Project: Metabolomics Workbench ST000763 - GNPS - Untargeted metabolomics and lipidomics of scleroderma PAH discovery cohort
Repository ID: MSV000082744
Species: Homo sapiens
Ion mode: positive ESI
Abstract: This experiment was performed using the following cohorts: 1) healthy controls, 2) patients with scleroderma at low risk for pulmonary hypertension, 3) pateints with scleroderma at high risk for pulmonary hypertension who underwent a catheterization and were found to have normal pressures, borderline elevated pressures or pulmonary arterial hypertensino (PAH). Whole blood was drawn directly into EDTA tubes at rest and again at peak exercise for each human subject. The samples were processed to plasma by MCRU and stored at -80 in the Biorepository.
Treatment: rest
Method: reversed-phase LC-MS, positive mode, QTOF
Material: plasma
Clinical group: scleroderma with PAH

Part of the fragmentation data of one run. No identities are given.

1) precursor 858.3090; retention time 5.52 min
TOP (over 60%): 100.112

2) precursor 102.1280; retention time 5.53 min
MID (5 to 25%): 60.085 74.099 58.069
HIGH (25 to 60%): 60.048
TOP (over 60%): 102.130

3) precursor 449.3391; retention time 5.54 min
LOW (up to 5%): 141.167
MID (5 to 25%): 350.346 350.331
HIGH (25 to 60%): 59.067
TOP (over 60%): 449.345

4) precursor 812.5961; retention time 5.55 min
LOW (up to 5%): 569.452
MID (5 to 25%): 184.074 752.524 627.527
HIGH (25 to 60%): 812.589
TOP (over 60%): 754.536

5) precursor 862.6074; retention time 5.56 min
LOW (up to 5%): 845.526
MID (5 to 25%): 184.073 777.521 731.527 585.524
HIGH (25 to 60%): 862.605
TOP (over 60%): 804.553

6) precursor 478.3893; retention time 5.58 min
HIGH (25 to 60%): 478.394 88.077
TOP (over 60%): 88.113

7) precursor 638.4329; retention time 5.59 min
LOW (up to 5%): 88.077 335.181 551.319
MID (5 to 25%): 88.113 509.184 565.244 453.121 495.261
TOP (over 60%): 638.429 621.309

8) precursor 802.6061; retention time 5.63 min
LOW (up to 5%): 743.464 203.143 619.470
MID (5 to 25%): 729.469
HIGH (25 to 60%): 785.530
TOP (over 60%): 219.174 220.178

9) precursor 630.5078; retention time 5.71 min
MID (5 to 25%): 613.554 345.210 100.113
TOP (over 60%): 531.409

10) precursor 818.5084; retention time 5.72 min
LOW (up to 5%): 759.462
MID (5 to 25%): 179.108 635.449 759.440 745.447 235.171 760.585 180.117 689.431 759.411 756.538 745.491
HIGH (25 to 60%): 220.177
TOP (over 60%): 219.175

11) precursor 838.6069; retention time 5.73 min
MID (5 to 25%): 838.607 184.073
TOP (over 60%): 780.557

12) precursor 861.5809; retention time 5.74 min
MID (5 to 25%): 779.555 861.593 219.180 770.519
TOP (over 60%): 801.546

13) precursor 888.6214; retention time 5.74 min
MID (5 to 25%): 888.625 184.073
TOP (over 60%): 830.571

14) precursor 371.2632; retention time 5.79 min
LOW (up to 5%): 136.928
MID (5 to 25%): 362.256 264.263 184.069 104.106
HIGH (25 to 60%): 162.946 222.020
TOP (over 60%): 371.267

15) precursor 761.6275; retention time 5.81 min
HIGH (25 to 60%): 184.073
TOP (over 60%): 703.575

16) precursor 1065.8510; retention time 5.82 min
LOW (up to 5%): 704.588
MID (5 to 25%): 184.073 666.485
HIGH (25 to 60%): 725.556
TOP (over 60%): 703.575 1065.844

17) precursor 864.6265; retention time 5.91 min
LOW (up to 5%): 779.536
MID (5 to 25%): 864.627 604.541 184.073
TOP (over 60%): 806.570

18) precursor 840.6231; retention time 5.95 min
MID (5 to 25%): 184.073
TOP (over 60%): 782.570

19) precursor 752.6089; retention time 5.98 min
MID (5 to 25%): 568.504 692.495
TOP (over 60%): 693.503 569.509

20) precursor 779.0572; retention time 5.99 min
MID (5 to 25%): 184.071 753.562 568.506 729.595 754.533 746.478 596.483 719.439 725.551
HIGH (25 to 60%): 751.569 595.471 752.577 719.468
TOP (over 60%): 779.049

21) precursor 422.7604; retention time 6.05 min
LOW (up to 5%): 419.267 179.038 124.998
HIGH (25 to 60%): 422.761
TOP (over 60%): 367.196

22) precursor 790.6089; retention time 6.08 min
LOW (up to 5%): 605.544
MID (5 to 25%): 649.522
HIGH (25 to 60%): 184.073
TOP (over 60%): 732.551

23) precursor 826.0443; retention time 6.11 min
LOW (up to 5%): 551.331 697.422 697.951 550.352 184.073 697.921 785.450 785.417
MID (5 to 25%): 478.336 550.316 806.565 624.507 623.501
TOP (over 60%): 826.046

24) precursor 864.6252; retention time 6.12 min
MID (5 to 25%): 864.620 184.073
TOP (over 60%): 806.568

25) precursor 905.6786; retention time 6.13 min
LOW (up to 5%): 627.538
MID (5 to 25%): 628.533 184.073
TOP (over 60%): 806.567

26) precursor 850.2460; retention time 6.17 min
LOW (up to 5%): 267.004 297.079
MID (5 to 25%): 445.119 815.202 341.020 355.060 281.051 429.077 503.110
HIGH (25 to 60%): 371.107 355.073
TOP (over 60%): 850.251

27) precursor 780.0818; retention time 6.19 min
LOW (up to 5%): 575.502
MID (5 to 25%): 597.487 185.077
HIGH (25 to 60%): 184.074 760.574 721.478
TOP (over 60%): 759.574 758.567

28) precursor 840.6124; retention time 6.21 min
MID (5 to 25%): 840.622 184.073
TOP (over 60%): 782.569

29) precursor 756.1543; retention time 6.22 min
TOP (over 60%): 184.074

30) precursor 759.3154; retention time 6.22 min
MID (5 to 25%): 125.000 757.150
HIGH (25 to 60%): 185.076
TOP (over 60%): 184.073

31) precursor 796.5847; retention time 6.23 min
LOW (up to 5%): 125.000 794.023 759.560 575.495
MID (5 to 25%): 184.074 737.446
TOP (over 60%): 796.579

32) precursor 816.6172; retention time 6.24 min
MID (5 to 25%): 816.614 184.073
TOP (over 60%): 758.569

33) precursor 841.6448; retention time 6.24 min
MID (5 to 25%): 783.573 184.073
TOP (over 60%): 758.569

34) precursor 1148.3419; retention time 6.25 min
MID (5 to 25%): 721.476 184.072 597.488
HIGH (25 to 60%): 1148.335
TOP (over 60%): 780.551 758.567

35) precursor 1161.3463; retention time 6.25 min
MID (5 to 25%): 804.546 184.074 805.548 784.575 721.461 597.484
HIGH (25 to 60%): 782.569 781.558 759.572 783.572 806.571
TOP (over 60%): 780.547 1161.341 758.574

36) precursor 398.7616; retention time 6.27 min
MID (5 to 25%): 295.192
HIGH (25 to 60%): 398.762
TOP (over 60%): 319.195

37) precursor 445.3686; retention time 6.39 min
LOW (up to 5%): 165.093 71.085 273.221
MID (5 to 25%): 427.348 341.026
HIGH (25 to 60%): 417.354 385.340 403.365
TOP (over 60%): 445.373

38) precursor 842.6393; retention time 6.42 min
MID (5 to 25%): 842.636 184.073
TOP (over 60%): 784.586

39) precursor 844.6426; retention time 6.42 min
LOW (up to 5%): 185.076
MID (5 to 25%): 785.589 184.072 806.565
TOP (over 60%): 786.590

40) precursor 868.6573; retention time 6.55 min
LOW (up to 5%): 769.592 768.593
MID (5 to 25%): 868.654 184.073
TOP (over 60%): 810.600

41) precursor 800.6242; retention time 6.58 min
MID (5 to 25%): 768.592 185.077
HIGH (25 to 60%): 184.073
TOP (over 60%): 742.575

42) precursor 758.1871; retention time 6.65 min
LOW (up to 5%): 185.076
TOP (over 60%): 184.074

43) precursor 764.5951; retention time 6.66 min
LOW (up to 5%): 185.077 187.081
MID (5 to 25%): 579.535 184.074 186.078
TOP (over 60%): 764.597

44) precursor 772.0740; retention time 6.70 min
LOW (up to 5%): 599.504 724.496
MID (5 to 25%): 185.076 772.076 723.498
HIGH (25 to 60%): 760.586 761.589
TOP (over 60%): 184.073

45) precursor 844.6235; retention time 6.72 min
LOW (up to 5%): 836.613
MID (5 to 25%): 184.072 761.586 835.603
TOP (over 60%): 786.602 844.625

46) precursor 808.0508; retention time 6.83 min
MID (5 to 25%): 185.075 603.532
HIGH (25 to 60%): 749.505 788.608 625.515
TOP (over 60%): 787.605 786.599 184.073

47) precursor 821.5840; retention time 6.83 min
LOW (up to 5%): 749.494 789.632
MID (5 to 25%): 787.606 185.074 809.593 811.615 786.606 813.607 808.589
HIGH (25 to 60%): 810.599
TOP (over 60%): 184.074

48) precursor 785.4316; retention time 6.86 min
MID (5 to 25%): 185.078
TOP (over 60%): 184.073

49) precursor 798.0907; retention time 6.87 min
MID (5 to 25%): 798.087 749.509 625.513 750.517 608.571 626.521 185.078
HIGH (25 to 60%): 184.074
TOP (over 60%): 786.601 787.603

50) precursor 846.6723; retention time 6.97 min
MID (5 to 25%): 787.607
HIGH (25 to 60%): 184.074
TOP (over 60%): 788.608

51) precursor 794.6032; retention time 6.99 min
MID (5 to 25%): 184.073
HIGH (25 to 60%): 653.549
TOP (over 60%): 794.596

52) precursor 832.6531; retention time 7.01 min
LOW (up to 5%): 146.981 507.369
MID (5 to 25%): 184.073 528.347 745.574 627.538 529.347 506.357
TOP (over 60%): 773.509 649.517 774.596

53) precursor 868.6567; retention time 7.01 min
MID (5 to 25%): 184.072
TOP (over 60%): 810.597

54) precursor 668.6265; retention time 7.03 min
MID (5 to 25%): 283.266 311.295
TOP (over 60%): 668.620

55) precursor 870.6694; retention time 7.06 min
MID (5 to 25%): 870.667 184.073
TOP (over 60%): 812.617

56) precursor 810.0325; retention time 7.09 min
LOW (up to 5%): 749.477 626.501 625.564
MID (5 to 25%): 626.526 787.564 750.487 626.571 185.075
HIGH (25 to 60%): 750.517
TOP (over 60%): 184.073

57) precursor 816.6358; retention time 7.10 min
MID (5 to 25%): 633.519 758.569 185.076 186.078
HIGH (25 to 60%): 184.073
TOP (over 60%): 757.512 760.582

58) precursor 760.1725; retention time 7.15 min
TOP (over 60%): 184.073

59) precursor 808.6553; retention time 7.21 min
MID (5 to 25%): 579.532 748.558 624.574 720.558 625.511
HIGH (25 to 60%): 721.559
TOP (over 60%): 749.565 184.073 580.538 625.571

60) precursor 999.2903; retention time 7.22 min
LOW (up to 5%): 504.119 430.097 356.069 964.305 341.017
MID (5 to 25%): 355.073 372.103 371.099 811.649 446.126 429.091 445.123 446.109
TOP (over 60%): 999.292

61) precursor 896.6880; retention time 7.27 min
MID (5 to 25%): 184.073 811.602
TOP (over 60%): 838.627

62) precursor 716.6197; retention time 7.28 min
LOW (up to 5%): 321.209 378.277 507.357 385.015 322.217 506.376 609.268 356.983 414.277
MID (5 to 25%): 339.287 506.362 575.545
HIGH (25 to 60%): 100.113
TOP (over 60%): 716.617

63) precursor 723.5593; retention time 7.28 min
MID (5 to 25%): 580.542 581.545
TOP (over 60%): 582.542 723.565

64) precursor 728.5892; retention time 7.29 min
LOW (up to 5%): 307.301 294.315
MID (5 to 25%): 460.282
HIGH (25 to 60%): 392.292 587.537
TOP (over 60%): 337.273

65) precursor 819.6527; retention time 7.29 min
LOW (up to 5%): 761.632
MID (5 to 25%): 759.506 760.532 184.073 761.659 716.466 678.552
HIGH (25 to 60%): 761.592
TOP (over 60%): 579.531 720.550

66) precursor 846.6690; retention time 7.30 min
MID (5 to 25%): 184.073
TOP (over 60%): 788.616

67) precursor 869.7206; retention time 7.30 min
MID (5 to 25%): 184.074 869.718
TOP (over 60%): 811.667

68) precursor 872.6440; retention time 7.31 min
LOW (up to 5%): 789.625
MID (5 to 25%): 184.073
TOP (over 60%): 872.653 814.631

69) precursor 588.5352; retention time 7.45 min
LOW (up to 5%): 83.086
HIGH (25 to 60%): 100.113
TOP (over 60%): 588.539

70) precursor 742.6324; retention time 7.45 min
LOW (up to 5%): 164.008 699.463 627.536 601.546 699.492 339.298 579.566
MID (5 to 25%): 184.076 601.518 579.529 707.507 699.517
HIGH (25 to 60%): 100.113
TOP (over 60%): 742.631

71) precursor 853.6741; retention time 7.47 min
LOW (up to 5%): 184.073 754.576 795.654 736.557 794.536 794.618 794.503 810.571 628.599
MID (5 to 25%): 795.617 670.611 794.594 793.524
TOP (over 60%): 853.664

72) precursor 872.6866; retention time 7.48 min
MID (5 to 25%): 184.073
TOP (over 60%): 814.631

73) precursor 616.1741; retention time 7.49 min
LOW (up to 5%): 339.295 359.067
MID (5 to 25%): 557.165
TOP (over 60%): 616.179

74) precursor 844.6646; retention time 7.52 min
MID (5 to 25%): 184.073
HIGH (25 to 60%): 785.546
TOP (over 60%): 786.597

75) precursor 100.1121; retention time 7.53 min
LOW (up to 5%): 53.042
TOP (over 60%): 55.058 83.088 100.114

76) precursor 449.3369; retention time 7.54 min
MID (5 to 25%): 449.337 59.065 162.945
HIGH (25 to 60%): 410.304
TOP (over 60%): 419.312

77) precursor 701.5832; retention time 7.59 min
LOW (up to 5%): 684.467 683.618 303.216 655.580
MID (5 to 25%): 59.062 184.072
TOP (over 60%): 701.581

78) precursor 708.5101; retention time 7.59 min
LOW (up to 5%): 439.204
MID (5 to 25%): 551.331 495.264 651.212
HIGH (25 to 60%): 607.394 667.231
TOP (over 60%): 708.514 663.452

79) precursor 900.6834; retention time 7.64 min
LOW (up to 5%): 813.725 841.647
MID (5 to 25%): 184.073 602.361
HIGH (25 to 60%): 813.685
TOP (over 60%): 900.681

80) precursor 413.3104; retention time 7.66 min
LOW (up to 5%): 101.114 100.110
MID (5 to 25%): 404.302 404.332 162.943 281.194 264.270 404.313
HIGH (25 to 60%): 222.016
TOP (over 60%): 413.308

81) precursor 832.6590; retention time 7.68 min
LOW (up to 5%): 649.520 773.517 670.648 773.494 691.614 774.600 649.498 612.634
MID (5 to 25%): 774.639 630.625 612.606 803.120 184.073
TOP (over 60%): 832.654

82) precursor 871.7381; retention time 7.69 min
MID (5 to 25%): 184.074 871.735
TOP (over 60%): 813.685

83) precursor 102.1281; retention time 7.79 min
LOW (up to 5%): 72.083
MID (5 to 25%): 60.084 58.068 74.098
HIGH (25 to 60%): 60.047
TOP (over 60%): 102.129

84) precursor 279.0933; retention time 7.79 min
LOW (up to 5%): 219.014 121.026
MID (5 to 25%): 149.023 219.049 219.092 173.049
HIGH (25 to 60%): 201.045 158.998 159.033
TOP (over 60%): 279.097 98.976

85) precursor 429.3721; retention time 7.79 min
LOW (up to 5%): 100.108 191.103 275.194 88.116
MID (5 to 25%): 165.093 177.091 163.115
TOP (over 60%): 429.366

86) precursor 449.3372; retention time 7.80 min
HIGH (25 to 60%): 59.062
TOP (over 60%): 449.338

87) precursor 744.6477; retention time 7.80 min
LOW (up to 5%): 429.387 339.307 101.031 691.517 411.299
MID (5 to 25%): 100.113 603.542 727.616 709.513 429.365
HIGH (25 to 60%): 184.072
TOP (over 60%): 744.650

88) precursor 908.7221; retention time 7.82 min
MID (5 to 25%): 908.714 184.073 848.634
TOP (over 60%): 850.667

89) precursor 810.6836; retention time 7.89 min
LOW (up to 5%): 750.573
MID (5 to 25%): 264.269 627.586 612.611 648.632
HIGH (25 to 60%): 184.073 630.617 751.583
TOP (over 60%): 792.668

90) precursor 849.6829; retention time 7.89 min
LOW (up to 5%): 184.071 791.633
MID (5 to 25%): 790.608 666.612
TOP (over 60%): 849.675

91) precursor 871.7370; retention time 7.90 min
LOW (up to 5%): 835.656
MID (5 to 25%): 184.072 811.663 812.557 784.587 813.596
TOP (over 60%): 813.685
